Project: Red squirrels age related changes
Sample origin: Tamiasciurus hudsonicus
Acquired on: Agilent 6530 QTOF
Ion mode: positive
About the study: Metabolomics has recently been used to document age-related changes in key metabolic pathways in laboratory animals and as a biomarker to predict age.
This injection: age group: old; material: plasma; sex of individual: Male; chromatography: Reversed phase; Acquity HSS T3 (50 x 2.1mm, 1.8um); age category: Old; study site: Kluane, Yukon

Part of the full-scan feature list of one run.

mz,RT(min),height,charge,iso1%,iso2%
675.676,23.30,2.4e4,1,52,-
580.435,23.31,3.5e4,1,37,10
367.261,23.34,9.3e4,1,25,-
752.489,23.34,2.3e4,2,86,-
345.279,23.35,3.7e4,1,24,-
730.476,23.35,3.6e4,2,76,-
321.279,23.36,8.2e4,1,22,4
686.450,23.36,8.0e4,2,76,-
708.463,23.36,5.6e4,2,77,-
683.971,23.36,2.9e4,2,81,-
343.262,23.36,2.3e4,1,23,-
664.437,23.37,1.1e5,2,75,-
661.958,23.37,3.9e4,2,77,-
642.425,23.38,1.2e5,2,70,-
639.945,23.38,4.2e4,2,74,-
620.412,23.39,1.4e5,2,68,-
617.932,23.39,4.2e4,2,71,-
598.399,23.39,1.4e5,2,64,-
595.919,23.39,4.1e4,2,70,-
175.623,23.39,4.1e4,2,25,-
369.352,23.39,3.2e4,-,-,-
576.387,23.40,1.2e5,2,62,-
573.906,23.41,3.6e4,2,65,-
554.374,23.42,1.0e5,2,60,-
551.892,23.42,4.0e4,2,59,-
532.360,23.43,1.1e5,2,57,-
529.880,23.43,3.5e4,2,63,-
997.701,23.43,2.8e4,1,55,-
510.347,23.44,8.8e4,2,57,-
953.676,23.44,2.9e4,1,58,-
507.866,23.44,2.9e4,2,59,-
488.332,23.45,7.7e4,2,51,-
485.853,23.45,2.5e4,2,55,-
466.320,23.45,5.6e4,2,50,-
909.655,23.45,3.2e4,1,51,17
865.624,23.46,3.6e4,1,49,-
444.307,23.46,3.5e4,2,50,-
821.597,23.47,3.9e4,1,49,17
777.572,23.49,4.1e4,1,45,12
441.299,23.49,3.2e4,-,-,-
168.117,23.50,3.5e4,2,22,-
316.252,23.50,2.3e4,-,-,-
297.279,23.50,9.1e4,1,20,3
689.519,23.50,3.8e4,1,38,-
733.543,23.50,3.4e4,1,52,15
188.630,23.50,3.1e4,2,24,-
645.491,23.52,3.1e4,1,38,12
601.468,23.53,2.7e4,1,37,12
671.575,23.57,8.5e4,1,49,-
125.986,23.58,9.2e4,-,-,-
879.743,23.59,2.7e4,-,-,-
145.955,23.61,2.5e4,-,-,-
675.546,23.66,7.9e4,1,43,10
184.986,23.70,5.5e4,-,-,-
143.959,23.70,6.5e4,-,-,-
84.960,23.70,3.7e4,-,-,-
555.371,23.70,2.6e4,1,31,11
168.983,23.73,4.5e4,1,18,-
701.561,23.77,1.4e5,1,45,11
723.543,23.77,6.1e4,1,46,12
641.407,23.78,6.6e4,1,38,13
497.364,23.78,5.5e4,1,31,11
721.587,23.80,3.3e4,1,44,-
899.715,23.83,2.4e4,1,59,-
901.728,23.84,3.3e4,1,61,-
905.758,23.84,3.2e4,1,59,26
711.544,23.86,1.4e5,1,43,11
689.561,23.87,3.0e5,1,42,10
364.258,23.87,2.3e4,2,43,-
754.538,23.90,3.9e4,1,46,15
592.461,23.90,2.8e4,1,35,13
569.385,23.91,1.3e6,1,36,11
564.430,23.91,2.3e5,1,32,-
293.179,23.91,2.7e4,2,39,-
547.404,23.92,3.7e5,1,34,10
553.391,23.94,1.2e6,1,36,11
531.409,23.95,7.6e5,1,33,10
604.498,23.95,2.4e4,1,42,-
730.540,23.95,7.9e4,1,43,12
285.182,23.95,2.9e4,2,37,-
576.465,23.95,2.5e4,1,36,-
780.556,23.99,5.5e5,1,49,13
802.538,24.00,2.8e5,1,49,18
409.754,24.00,4.3e4,2,49,-
779.540,24.05,2.8e4,-,-,-
722.546,24.09,3.9e4,2,87,-
703.576,24.10,1.3e6,1,46,11
725.559,24.10,2.9e5,1,42,10
371.265,24.11,7.8e4,2,44,-
852.552,24.12,3.0e4,1,54,-
830.567,24.13,6.3e4,1,50,16
768.554,24.15,3.0e4,1,47,-
806.571,24.16,6.1e5,1,50,14
828.553,24.16,2.3e5,1,51,-
422.762,24.16,4.7e4,2,50,-
766.537,24.17,2.3e4,1,43,-
744.554,24.18,8.5e4,1,45,12
766.535,24.18,2.3e4,1,43,-
782.571,24.21,1.4e6,1,51,14
756.556,24.21,3.1e5,1,46,12
740.526,24.24,2.6e4,1,46,13
804.553,24.25,2.8e5,1,48,-
729.592,24.25,7.0e4,1,46,11
778.537,24.25,5.8e4,-,-,-
410.762,24.25,5.4e4,2,47,-
143.959,24.28,4.3e4,-,-,-
84.960,24.28,2.5e4,-,-,-
125.986,24.29,6.2e4,-,-,-
184.985,24.29,3.7e4,1,9,41
168.983,24.29,3.1e4,1,16,-
732.555,24.30,6.2e4,1,43,12
754.537,24.30,2.8e4,1,48,-
705.591,24.31,1.1e5,1,42,11
770.570,24.31,4.9e4,1,47,16
727.572,24.31,3.3e4,1,42,-
806.572,24.35,6.2e5,1,51,-
828.554,24.35,1.9e5,1,51,-
422.762,24.35,3.5e4,2,55,-
717.592,24.36,1.0e5,1,44,10
832.585,24.36,4.7e4,1,49,17
830.563,24.37,4.7e4,1,42,-
808.582,24.38,1.5e5,1,45,14
782.570,24.40,1.4e6,1,51,14
758.571,24.49,1.7e6,1,48,13
780.554,24.50,2.3e5,1,48,-
832.582,24.50,3.5e4,1,51,16
398.762,24.51,3.7e4,2,46,-
830.569,24.54,1.6e5,1,49,-
423.770,24.54,2.5e4,2,51,-
808.587,24.55,8.6e5,1,53,14
746.570,24.56,3.3e4,1,48,14
784.586,24.61,1.6e6,1,50,14
742.539,24.62,3.2e4,1,48,13
411.770,24.64,3.2e4,2,52,-
125.986,24.65,2.5e4,-,-,-
731.608,24.67,2.6e5,1,45,11
808.586,24.70,5.9e5,1,49,-
753.588,24.70,2.9e4,1,54,16
806.568,24.70,2.3e5,1,50,-
369.352,24.70,1.6e5,1,28,4
766.573,24.70,9.7e4,1,47,28
830.567,24.70,7.6e4,1,50,-
834.600,24.72,1.3e5,1,51,15
796.586,24.73,4.4e5,1,48,14
818.568,24.73,6.5e4,1,49,-
734.571,24.74,2.2e5,1,44,11
756.554,24.74,4.0e4,1,46,-
792.588,24.74,3.2e4,1,55,-
125.986,24.77,3.6e4,-,-,-
772.586,24.78,5.8e5,1,48,13
794.568,24.78,1.3e5,1,45,-
810.602,24.81,3.7e5,1,50,14
832.583,24.81,8.0e4,1,49,-
807.571,24.82,5.8e4,-,-,-
768.590,24.84,9.9e4,1,47,13
757.623,24.85,3.7e4,-,-,-
758.615,24.85,2.3e4,-,-,-
744.591,24.87,5.2e4,1,48,13
760.587,24.91,1.6e6,1,49,13
782.569,24.94,2.6e5,1,47,-
399.770,24.95,4.3e4,2,47,-
816.586,24.98,4.6e4,1,51,-
143.959,24.98,2.3e4,-,-,-
834.603,24.99,4.6e5,1,52,18
794.607,24.99,1.8e5,1,50,15
856.584,24.99,1.2e5,1,53,19
125.986,25.00,3.9e4,-,-,-
798.601,25.01,4.5e4,1,51,17
745.621,25.01,4.1e4,1,48,14
792.577,25.01,3.0e4,1,55,-
808.583,25.03,1.4e5,1,49,-
770.606,25.03,7.8e4,1,48,16
412.777,25.03,2.3e4,2,51,-
832.582,25.05,7.6e4,1,50,-
810.601,25.07,1.0e6,1,52,15
786.603,25.19,1.6e6,1,50,14
744.556,25.20,4.9e4,1,45,12
810.601,25.21,1.4e5,-,-,-
808.585,25.22,2.4e5,1,49,-
412.778,25.22,4.0e4,2,55,-
836.618,25.24,8.6e4,1,53,19
836.615,25.25,8.5e4,1,54,19
774.603,25.29,2.3e5,1,48,13
758.602,25.29,2.4e4,1,50,45
796.590,25.30,7.2e4,1,52,15
818.604,25.35,3.0e4,1,56,-
184.985,25.35,3.4e4,1,8,41
143.959,25.36,4.0e4,-,-,-
776.566,25.37,3.3e4,1,48,17
768.588,25.38,2.9e4,1,50,-
746.607,25.40,9.1e4,1,46,13
834.600,25.40,2.1e5,1,52,-
425.785,25.40,3.7e4,2,55,-
812.618,25.43,9.4e5,1,53,15
759.638,25.43,1.3e5,1,48,13
836.617,25.46,2.6e5,1,50,16
858.599,25.47,5.6e4,1,53,-
794.604,25.47,4.7e4,1,52,-
752.561,25.51,9.2e4,1,47,14
639.497,25.51,4.2e4,1,42,10
774.546,25.51,2.7e4,1,50,-
824.617,25.53,4.2e4,1,52,18
762.602,25.54,9.1e4,1,46,12
820.621,25.54,2.7e4,1,55,-
784.585,25.55,3.6e4,-,-,-
770.605,25.55,2.6e4,1,47,-
778.575,25.57,2.7e4,1,52,26
800.617,25.59,1.6e5,1,51,14
728.560,25.59,8.8e4,1,46,13
750.542,25.59,3.2e4,1,46,-
822.604,25.60,7.0e4,1,51,-
168.982,25.63,2.9e4,-,-,-
125.986,25.64,6.8e4,-,-,-
84.960,25.65,2.8e4,-,-,-
639.496,25.65,2.5e4,1,45,11
796.622,25.66,2.1e5,1,50,14
818.603,25.66,8.5e4,1,51,-
754.576,25.70,7.2e4,1,46,13
413.785,25.70,3.8e4,2,52,-
810.600,25.70,2.2e5,1,49,-
788.618,25.73,1.3e6,1,51,14
772.623,25.75,1.7e5,1,49,14
730.576,25.79,1.5e5,1,44,11
752.557,25.80,3.8e4,1,48,-
812.654,25.81,6.1e4,1,27,-
833.651,25.84,3.4e4,1,61,22
773.651,25.93,4.3e4,1,46,13
795.632,25.93,2.3e4,-,-,-
615.497,25.96,7.8e4,1,40,10
836.616,25.99,1.9e5,1,50,-
814.635,26.00,2.6e5,1,51,15
84.960,26.05,3.3e4,-,-,-
143.959,26.06,4.4e4,-,-,-
168.982,26.06,3.4e4,-,-,-
837.857,26.09,4.1e4,-,-,-
665.687,26.09,2.6e4,-,-,-
168.994,26.15,3.6e4,-,-,-
920.004,26.17,5.7e4,1,62,-
641.678,26.21,8.5e5,1,43,10
636.720,26.21,6.2e4,1,44,11
601.671,26.21,4.9e4,1,43,17
748.826,26.23,2.3e4,1,47,16
802.855,26.26,3.5e4,1,53,16
143.965,26.29,4.5e4,-,-,-
185.002,26.30,3.8e4,1,8,42
641.514,26.36,8.5e4,1,42,11
184.986,26.38,3.8e4,-,-,-
168.983,26.39,3.9e4,-,-,-
695.576,26.39,3.3e4,1,54,29
671.576,26.39,2.7e4,1,49,24
796.620,26.48,4.8e4,1,49,17
774.638,26.49,6.2e4,1,48,15
787.670,26.50,1.4e5,1,50,14
809.651,26.50,9.0e4,1,50,15
732.591,26.51,3.9e4,1,49,13
667.529,26.60,3.4e4,1,47,14
813.685,26.63,1.8e5,1,52,15
835.667,26.63,1.4e5,1,53,15
143.959,26.70,4.5e4,-,-,-
84.960,26.76,3.8e4,-,-,-
617.515,26.78,1.6e5,1,40,10
901.729,26.78,3.4e4,-,-,-
816.652,26.82,3.6e4,1,54,17
185.001,26.92,3.7e4,-,-,-
168.994,26.96,3.6e4,-,-,-
671.749,26.97,2.4e4,1,50,22
695.758,26.97,2.4e4,-,-,-
901.985,27.00,3.6e4,-,-,-
920.002,27.01,4.6e4,1,63,-
143.965,27.01,4.3e4,-,-,-
84.953,27.04,3.7e4,-,-,-
184.986,27.16,3.6e4,-,-,-
801.687,27.16,7.2e4,1,52,15
823.669,27.18,3.5e4,1,51,16
901.729,27.22,2.6e4,-,-,-
143.959,27.25,4.2e4,-,-,-
168.983,27.30,3.6e4,-,-,-
669.545,27.56,4.9e4,1,44,-
644.596,27.60,6.1e4,1,46,10
671.596,27.80,3.7e4,-,-,-
670.611,27.81,5.0e4,-,-,-
84.960,27.89,4.2e4,-,-,-
837.684,27.97,3.7e4,-,-,-
816.925,28.00,3.0e4,1,30,7
143.965,28.05,3.9e4,-,-,-
185.001,28.11,3.4e4,-,-,-
895.985,28.15,2.3e4,1,62,27
922.010,28.19,2.9e4,1,66,26
84.953,28.20,4.1e4,-,-,-
168.994,28.29,3.4e4,-,-,-
143.959,28.42,3.7e4,-,-,-
645.546,28.44,3.6e4,1,44,12
658.613,28.51,5.0e4,1,47,11
84.960,28.52,4.3e4,-,-,-
168.983,28.52,3.2e4,-,-,-
184.986,28.56,3.3e4,-,-,-
671.570,28.82,3.3e4,1,46,-
905.760,28.92,5.0e4,1,64,27
143.964,28.95,3.7e4,-,-,-
168.994,29.07,3.0e4,-,-,-
185.001,29.09,3.1e4,1,9,-
922.010,29.20,4.9e4,1,65,25
935.996,29.40,2.7e4,1,61,24
906.011,29.42,6.3e4,1,63,-
672.628,29.59,6.1e4,1,46,12
